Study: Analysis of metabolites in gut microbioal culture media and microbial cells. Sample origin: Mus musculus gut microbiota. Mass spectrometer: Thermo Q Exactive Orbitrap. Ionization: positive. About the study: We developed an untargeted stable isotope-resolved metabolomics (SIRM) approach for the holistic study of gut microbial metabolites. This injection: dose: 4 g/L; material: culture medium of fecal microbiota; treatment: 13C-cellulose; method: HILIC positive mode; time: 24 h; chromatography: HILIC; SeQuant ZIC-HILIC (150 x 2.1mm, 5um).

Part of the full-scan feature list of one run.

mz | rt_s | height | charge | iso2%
328.1971 | 383 | 6.2e5 | - | -
250.1013 | 383 | 5.5e5 | - | -
248.0948 | 383 | 5.3e5 | - | -
147.1281 | 383 | 5.0e5 | - | -
121.0964 | 385 | 2.0e6 | - | -
86.0606 | 385 | 1.5e6 | - | -
235.1184 | 385 | 1.5e6 | - | -
275.1231 | 385 | 1.2e6 | - | -
113.0348 | 385 | 1.0e6 | - | -
335.1163 | 385 | 1.0e6 | - | -
257.1237 | 385 | 6.7e5 | - | -
261.1226 | 385 | 6.3e5 | - | -
85.0766 | 385 | 4.9e5 | - | -
147.0763 | 386 | 3.0e6 | - | -
291.1003 | 386 | 1.8e6 | - | -
123.1031 | 388 | 4.4e6 | - | -
146.1174 | 388 | 3.6e6 | - | -
74.0244 | 388 | 1.4e6 | - | -
299.0182 | 388 | 1.2e6 | - | -
300.1917 | 388 | 7.1e5 | - | -
263.6340 | 388 | 4.5e5 | - | -
244.1287 | 389 | 3.0e6 | 1 | -
234.0791 | 389 | 1.3e6 | - | -
160.0967 | 389 | 1.2e6 | - | -
207.0972 | 389 | 9.3e5 | - | -
526.2609 | 389 | 8.7e5 | 1 | -
214.1262 | 389 | 7.4e5 | - | -
136.9725 | 389 | 6.8e5 | - | -
224.0518 | 389 | 5.6e5 | - | -
234.1080 | 389 | 5.0e5 | - | -
165.0037 | 391 | 4.0e6 | - | -
104.0709 | 391 | 2.4e6 | - | -
203.1023 | 391 | 1.3e6 | - | -
268.0632 | 391 | 1.3e6 | - | -
72.0792 | 391 | 1.2e6 | - | -
274.0914 | 391 | 9.0e5 | - | -
118.9621 | 391 | 8.1e5 | - | -
216.0419 | 391 | 6.3e5 | - | -
316.1972 | 391 | 6.0e5 | - | -
231.0972 | 391 | 4.9e5 | - | -
